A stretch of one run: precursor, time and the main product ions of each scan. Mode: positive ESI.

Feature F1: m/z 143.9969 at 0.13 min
122.019 534
121.966 34
120.981 72
120.024 346
102.970 190
97.008 109
88.023 50
84.960 999
79.018 97
56.965 31

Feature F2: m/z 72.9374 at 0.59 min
72.937 333
57.058 273
56.058 41
56.050 35
55.935 47
55.055 999
53.039 34

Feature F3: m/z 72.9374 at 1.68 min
72.937 625
57.058 303
56.058 64
55.935 91
55.055 999
53.039 40

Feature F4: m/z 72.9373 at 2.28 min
72.937 454
57.058 290
56.058 57
55.935 81
55.055 999
53.039 30

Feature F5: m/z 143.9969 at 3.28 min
122.019 821
121.966 53
120.981 62
120.024 476
102.970 195
97.008 144
88.023 141
84.960 999
79.018 278
70.013 56

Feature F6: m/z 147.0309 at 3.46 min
142.026 118
130.008 151
128.951 349
124.015 999
123.964 461
122.019 231
120.024 147
118.065 123
97.008 405
88.952 197

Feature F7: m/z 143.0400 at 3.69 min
120.981 43
120.024 999
102.970 121
102.013 93
97.008 184
88.023 260
84.960 671
79.018 513
78.997 50
70.013 81

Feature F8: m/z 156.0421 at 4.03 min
156.042 233
133.975 126
131.974 440
115.964 357
114.965 169
113.964 999
105.073 203
90.948 220
72.937 758
56.965 271

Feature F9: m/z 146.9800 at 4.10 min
142.026 85
128.951 77
124.015 999
123.964 502
123.023 222
122.020 274
120.024 92
118.065 67
97.008 239
88.953 110

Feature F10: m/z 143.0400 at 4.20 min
120.024 647
102.970 68
102.013 54
97.008 122
88.023 457
84.960 383
79.018 999
70.013 188
60.958 42
56.965 84

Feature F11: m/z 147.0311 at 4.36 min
142.026 106
128.951 95
124.015 999
123.964 721
123.023 152
122.019 242
120.024 99
97.008 237
88.953 151
64.928 96

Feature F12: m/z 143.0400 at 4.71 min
120.024 310
102.970 38
102.013 28
97.008 61
88.023 467
84.960 209
79.018 999
70.013 205
60.958 38
56.965 76

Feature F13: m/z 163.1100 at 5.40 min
163.112 262
145.065 65
140.030 158
139.982 42
123.080 47
123.040 97
118.035 312
105.034 53
100.024 999
82.014 147

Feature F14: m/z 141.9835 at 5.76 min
120.024 65
118.968 109
113.964 38
88.023 510
79.018 999
72.937 31
70.013 188
60.958 40
56.965 83

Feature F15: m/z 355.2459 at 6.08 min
355.246 999
350.125 59
308.898 67
306.290 64
261.186 51
218.870 75
214.910 197
210.099 50
80.948 128

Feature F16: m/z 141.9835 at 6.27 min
118.968 103
113.964 20
88.023 464
79.018 999
72.938 20
70.013 207
60.958 30
56.965 92

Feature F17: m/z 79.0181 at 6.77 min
79.021 999
63.998 722
62.019 59
61.011 231
52.019 31

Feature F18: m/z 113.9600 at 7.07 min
113.964 47
100.024 48
94.045 34
91.001 34
90.948 89
80.035 192
72.937 264
71.029 999
62.024 43
59.061 47

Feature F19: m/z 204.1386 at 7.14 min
204.139 999
189.115 15
163.098 31
163.051 12
154.990 62
131.974 234
121.957 28
113.964 486
90.948 11
72.937 31

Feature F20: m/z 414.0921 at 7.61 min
414.093 999
403.742 20
215.223 15
133.866 15
123.036 15
117.113 16
61.012 12

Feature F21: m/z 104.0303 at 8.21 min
81.015 45
64.019 32
62.930 39
61.011 121
60.958 51
60.081 41
58.066 999

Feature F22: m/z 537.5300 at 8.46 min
299.304 277
283.283 106
282.278 999
281.294 248
104.102 27
80.948 28

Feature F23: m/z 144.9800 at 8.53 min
144.982 117
121.966 999
120.965 30
103.956 106
62.929 171

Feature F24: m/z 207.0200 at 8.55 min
207.018 22
184.002 114
165.991 70
165.114 30
156.991 92
133.975 320
116.972 45
115.964 999
84.960 48

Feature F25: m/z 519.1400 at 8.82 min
344.977 151
300.062 134
299.061 999
283.030 92
281.051 119
239.095 101
167.056 525
149.045 216
91.057 328
73.047 148

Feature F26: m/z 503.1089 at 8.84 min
359.029 62
344.977 169
300.062 116
299.062 999
281.051 116
239.095 149
167.055 614
149.045 245
91.057 263
73.047 187

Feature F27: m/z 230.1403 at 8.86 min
230.142 999
203.116 38
190.095 43
189.114 171
173.084 39
172.087 41
149.082 59
148.087 296
86.097 37
70.066 38

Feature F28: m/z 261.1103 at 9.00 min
261.110 999
136.076 714
70.065 257
69.958 192

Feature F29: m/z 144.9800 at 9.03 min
144.982 115
121.966 999
120.965 21
103.956 105
85.040 20
62.929 179

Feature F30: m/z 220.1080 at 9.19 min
220.107 123
179.986 206
178.097 76
174.980 58
156.970 999
155.975 57
155.934 308
138.959 305
137.923 200
113.964 193

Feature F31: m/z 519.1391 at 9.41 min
344.977 139
300.063 132
299.061 999
283.029 112
281.051 121
239.095 127
167.056 536
149.045 211
91.057 352
73.047 165

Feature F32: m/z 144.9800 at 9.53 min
144.982 129
121.966 999
103.956 116
62.930 165

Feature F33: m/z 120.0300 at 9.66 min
79.021 999

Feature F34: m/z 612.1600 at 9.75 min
355.070 524
300.062 120
299.061 999
297.083 123
285.009 177
281.051 109
225.043 431
223.064 520
91.058 236
73.047 123

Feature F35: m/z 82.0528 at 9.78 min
82.053 999
67.030 989
55.055 76
54.034 534

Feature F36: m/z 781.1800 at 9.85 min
361.026 239
358.071 262
357.069 467
356.071 244
301.059 451
299.060 276
287.006 261
167.056 270
91.058 999
73.047 463

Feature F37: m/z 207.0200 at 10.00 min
207.018 23
184.002 129
165.991 77
165.113 24
156.991 105
133.975 325
116.973 38
115.964 999

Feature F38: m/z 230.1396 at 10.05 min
230.142 999
188.978 67
165.963 345
154.149 58
149.072 84
148.087 283
136.960 94
119.957 130
118.949 323
70.099 45

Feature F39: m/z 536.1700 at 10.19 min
415.037 90
344.977 112
300.062 138
299.061 999
281.051 117
239.095 103
167.056 440
149.045 188
91.057 231
73.047 107

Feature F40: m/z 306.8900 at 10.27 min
238.907 42
192.985 31
191.221 38
170.030 124
167.994 131
143.125 34
129.084 29
90.977 999
83.086 42
80.055 28

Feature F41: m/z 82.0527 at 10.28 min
82.053 775
67.029 858
64.979 85
55.038 87
54.034 999

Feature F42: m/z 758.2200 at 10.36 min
359.028 322
299.061 999
281.051 112
239.095 443
225.044 143
221.084 80
167.055 568
149.045 112
91.057 628
73.047 335

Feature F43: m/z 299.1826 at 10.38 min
299.182 999
255.134 28
253.177 106
166.850 30
162.998 102
90.977 51
83.942 21

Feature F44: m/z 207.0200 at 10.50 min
184.002 120
165.991 60
165.114 51
156.991 105
133.975 325
116.973 33
115.964 999

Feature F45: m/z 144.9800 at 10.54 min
144.982 127
121.966 999
120.965 22
103.956 118
62.929 165

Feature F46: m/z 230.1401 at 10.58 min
230.142 999
189.114 114
189.049 53
188.118 67
165.963 74
148.087 70
136.960 50
123.070 58
118.949 117
118.002 47

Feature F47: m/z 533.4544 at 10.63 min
533.456 999
515.888 84
458.182 70
429.194 75
93.121 78
93.058 67
64.978 100

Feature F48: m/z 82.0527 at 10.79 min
82.053 823
67.029 650
56.050 120
55.055 116
54.034 999

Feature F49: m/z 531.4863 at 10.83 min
531.487 999
336.875 52
158.965 106
145.065 46
106.862 46
90.977 198
73.028 53

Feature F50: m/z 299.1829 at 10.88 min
299.182 999
267.102 26
253.178 49
162.998 64
64.043 25

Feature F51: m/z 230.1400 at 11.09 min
230.142 999
217.183 53
217.163 54
189.114 87
189.050 71
165.963 106
148.087 78
119.958 55
118.949 65
69.101 44

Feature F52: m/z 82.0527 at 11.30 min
82.053 920
67.029 667
62.020 103
55.055 279
54.034 999

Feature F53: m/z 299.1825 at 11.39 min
299.183 999
253.178 115
162.998 152
119.955 24
113.051 26
90.977 52
83.882 22
78.043 28

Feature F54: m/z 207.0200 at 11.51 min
207.018 27
184.001 123
165.991 89
165.114 43
156.991 110
133.975 338
116.973 34
115.964 999

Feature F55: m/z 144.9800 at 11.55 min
144.982 133
121.966 999
103.956 111
62.929 159

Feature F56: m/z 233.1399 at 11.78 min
233.142 999
216.115 164
192.114 161
191.130 262
191.092 201
175.099 179
174.103 395
150.102 174
124.087 253
109.076 226

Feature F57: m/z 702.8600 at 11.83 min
362.927 127
294.939 37
226.952 999
158.964 533
90.977 445

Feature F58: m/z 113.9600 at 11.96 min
100.024 47
94.045 27
91.001 58
90.948 27
80.035 151
72.937 68
71.952 44
71.029 999
62.024 62

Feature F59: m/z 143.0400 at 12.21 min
120.024 999
102.970 127
102.013 86
97.008 196
88.023 494
84.960 715
79.018 998
70.013 185
60.958 74
56.965 85

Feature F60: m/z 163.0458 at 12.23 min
163.046 422
140.973 119
140.030 788
139.982 545
118.035 299
116.966 218
100.024 999
84.960 150
82.014 198
80.945 115

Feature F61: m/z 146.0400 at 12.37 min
128.951 212
124.015 39
123.965 67
123.023 46
122.019 999
121.966 44
118.065 37
97.008 77
88.969 45
55.935 32

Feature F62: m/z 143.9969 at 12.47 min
122.019 491
120.981 63
120.024 342
102.970 178
97.008 96
88.023 96
84.960 999
79.018 185
70.013 34
56.965 36

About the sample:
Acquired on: Q Exactive
Method: C18 RP-UHPLC positive, Q Exactive
Run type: blank
Title: cheese cultures - Jan 2018
